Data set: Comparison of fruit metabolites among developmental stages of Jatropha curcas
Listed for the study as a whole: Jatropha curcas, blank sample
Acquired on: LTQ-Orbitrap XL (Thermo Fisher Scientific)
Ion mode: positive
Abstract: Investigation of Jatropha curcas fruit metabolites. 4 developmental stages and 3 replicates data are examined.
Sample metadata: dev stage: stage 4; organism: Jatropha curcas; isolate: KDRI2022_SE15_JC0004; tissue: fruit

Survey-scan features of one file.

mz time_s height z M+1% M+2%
951.448 1846 4.4e4 1 48 -
235.175 1863 7.5e4 - - -
791.349 1867 5.5e4 - - -
348.274 1880 2.6e5 1 21 -
295.227 1880 2.1e5 1 18 -
213.149 1880 1.8e5 1 11 -
195.138 1880 1.8e5 1 12 -
534.936 1880 6.5e4 - - -
313.237 1880 5.8e4 1 17 -
353.230 1880 5.3e4 - - -
546.612 1882 6.0e4 - - -
235.187 1884 6.5e4 - - -
171.149 1886 2.9e5 - - -
834.909 1903 5.8e4 - - -
226.180 1904 9.4e4 - - -
177.034 1910 1.0e5 - - -
553.261 1912 6.4e4 - - -
132.004 1918 9.8e4 - - -
125.986 1920 5.8e4 - - -
235.175 1927 9.2e4 - - -
415.198 1938 7.3e4 - - -
819.415 1942 9.9e4 - - -
121.122 1950 8.0e4 - - -
551.351 1957 1.2e5 1 25 -
102.128 1961 2.2e5 - - -
191.164 1972 2.6e5 1 11 -
214.180 1972 7.8e4 1 15 -
235.175 1974 1.0e5 - - -
115.112 1974 4.9e4 - - -
812.419 1976 1.0e5 - - -
309.206 1978 7.3e4 - - -
158.003 1981 3.5e5 - - -
158.003 1991 3.2e5 - - -
811.919 1995 3.4e5 - - -
235.185 1996 1.3e5 - - -
235.176 1996 1.2e5 - - -
158.003 1998 3.1e5 - - -
541.615 1998 1.2e5 - - -
293.211 2011 7.9e4 1 20 -
288.290 2023 9.2e4 1 21 -
415.448 2028 5.2e4 - - -
235.176 2045 8.0e4 - - -
132.004 2045 4.9e4 - - -
227.125 2049 9.2e4 - - -
473.206 2049 5.4e4 1 29 -
205.143 2051 4.4e5 1 9 -
417.240 2051 2.3e5 - - -
250.201 2051 7.5e4 - - -
222.170 2051 7.1e4 - - -
337.274 2055 1.6e5 1 24 -
457.232 2055 9.4e4 1 24 -
288.290 2055 5.8e4 1 19 -
452.277 2057 3.4e5 1 22 4
223.096 2057 5.3e4 - - -
418.243 2059 6.5e4 - - -
104.107 2059 6.0e4 - - -
316.284 2060 2.3e5 1 22 -
1027.537 2066 5.2e4 2 108 -
343.295 2074 1.8e5 1 18 -
345.060 2078 2.0e5 1 18 -
207.159 2083 5.6e4 - - -
545.944 2087 1.4e5 - - -
464.421 2091 5.9e4 1 40 -
534.936 2095 6.4e4 - - -
235.174 2097 1.0e5 - - -
235.186 2097 9.8e4 - - -
102.090 2097 4.4e4 - - -
546.278 2100 1.3e5 - - -
199.133 2102 5.0e4 - - -
228.268 2106 1.5e5 1 14 -
223.064 2108 2.1e5 - - -
396.251 2121 5.4e4 - - -
171.149 2130 2.3e5 - - -
273.254 2136 1.2e5 1 16 -
250.178 2138 9.2e4 1 19 -
235.185 2138 8.1e4 1 11 -
266.152 2138 5.8e4 - - -
1141.658 2138 5.5e4 - - -
235.175 2140 8.2e4 - - -
535.271 2140 6.2e4 - - -
167.013 2141 5.0e4 - - -
171.149 2143 2.1e5 - - -
318.300 2145 6.7e4 1 22 -
541.281 2149 3.5e5 - - -
821.406 2149 4.4e4 - - -
546.319 2153 5.5e4 1 32 -
235.175 2164 6.8e4 - - -
235.175 2170 6.1e4 - - -
287.162 2171 5.3e5 1 13 6
173.154 2171 2.6e5 1 10 -
115.112 2171 9.0e4 - - -
350.290 2173 4.6e4 1 16 -
249.213 2175 5.7e4 - - -
293.211 2180 1.2e5 1 27 -
328.248 2181 1.4e5 1 19 -
275.200 2181 7.9e4 1 23 -
235.175 2181 7.3e4 - - -
333.204 2181 6.1e4 - - -
659.364 2185 3.1e5 1 39 8
497.311 2185 3.0e5 1 35 -
353.269 2185 2.7e5 1 25 -
699.356 2185 2.4e5 1 37 8
515.321 2185 1.3e5 1 26 -
715.330 2185 1.3e5 1 46 -
358.164 2185 1.2e5 2 33 -
366.150 2185 7.1e4 2 41 -
350.175 2185 4.8e4 2 40 -
1124.681 2187 3.1e5 - - -
607.265 2189 8.0e4 - - -
1139.652 2191 2.1e5 1 70 -
235.186 2191 8.7e4 - - -
235.176 2191 7.9e4 - - -
112.087 2193 7.8e4 - - -
702.507 2194 5.9e4 - - -
1123.678 2200 4.9e5 - - -
1125.685 2200 1.2e5 - - -
158.154 2203 6.3e4 - - -
253.112 2205 5.3e4 - - -
253.076 2208 1.8e5 1 19 -
253.072 2208 1.6e5 1 22 -
253.105 2208 1.2e5 - - -
253.063 2208 1.0e5 - - -
254.095 2208 1.0e5 - - -
253.107 2208 1.0e5 - - -
253.068 2208 9.7e4 - - -
253.110 2208 8.5e4 - - -
253.066 2208 8.4e4 - - -
253.117 2208 6.4e4 - - -
235.177 2208 5.6e4 - - -
253.121 2208 5.6e4 - - -
527.147 2208 5.5e4 - - -
253.054 2208 4.5e4 2 42 -
254.096 2210 1.1e5 - - -
861.361 2210 5.6e4 1 56 -
253.118 2211 6.5e4 - - -
253.111 2211 5.9e4 - - -
469.280 2215 7.0e4 - - -
504.317 2215 6.6e4 - - -
767.460 2217 2.0e5 1 46 -
731.476 2217 5.1e4 1 64 -
767.531 2219 4.0e5 1 44 11
767.471 2219 3.3e5 1 42 -
785.534 2219 3.0e5 1 27 -
767.541 2219 2.6e5 1 67 17
1193.664 2219 1.8e5 2 145 -
1376.781 2219 1.2e5 1 34 -
384.255 2219 1.2e5 2 40 -
396.234 2219 1.0e5 - - -
854.573 2219 6.2e4 - - -
795.966 2219 5.3e4 2 52 -
779.479 2219 4.4e4 2 96 -
786.477 2220 4.8e5 2 76 -
395.240 2220 2.7e5 2 56 -
794.463 2220 2.4e5 2 89 -
1169.725 2220 1.5e5 2 105 -
1177.712 2220 9.8e4 2 128 -
768.556 2220 7.8e4 - - -
104.107 2220 7.7e4 - - -
1150.752 2220 6.6e4 2 103 -
410.712 2220 5.5e4 - - -
1142.534 2220 5.0e4 1 53 74
170.445 2220 5.0e4 - - -
710.426 2220 4.9e4 - - -
798.546 2222 2.8e5 1 46 11
768.529 2222 1.8e5 - - -
749.490 2222 1.5e5 1 40 -
767.409 2222 7.8e4 1 48 -
868.588 2222 7.1e4 1 41 -
767.394 2222 6.7e4 1 49 -
767.362 2222 6.6e4 - - -
767.635 2222 5.4e4 - - -
767.345 2222 4.9e4 - - -
411.215 2223 3.3e5 2 46 -
767.572 2223 1.8e5 1 46 -
767.449 2223 1.7e5 1 52 -
778.488 2223 1.6e5 2 82 -
1375.778 2223 1.5e5 - - -
795.465 2223 1.2e5 1 23 -
767.426 2223 1.1e5 - - -
767.417 2223 9.5e4 1 39 -
767.601 2223 8.7e4 - - -
1001.677 2223 8.5e4 1 51 -
768.442 2223 7.6e4 - - -
577.382 2223 4.9e4 - - -
396.736 2223 4.7e4 - - -
1161.737 2223 4.3e4 2 215 -
694.401 2228 3.6e5 1 36 8
353.269 2228 2.1e5 1 18 -
677.375 2228 1.6e5 1 38 -
515.322 2228 1.4e5 1 29 -
699.357 2232 5.9e4 1 45 -
271.188 2235 2.4e5 - - -
293.211 2237 1.4e5 - - -
311.222 2237 8.3e4 1 24 -
121.122 2237 5.9e4 - - -
1147.757 2237 5.3e4 - - -
435.251 2239 2.7e5 1 26 -
235.175 2239 7.6e4 - - -
469.354 2239 6.3e4 - - -
417.240 2240 1.1e5 - - -
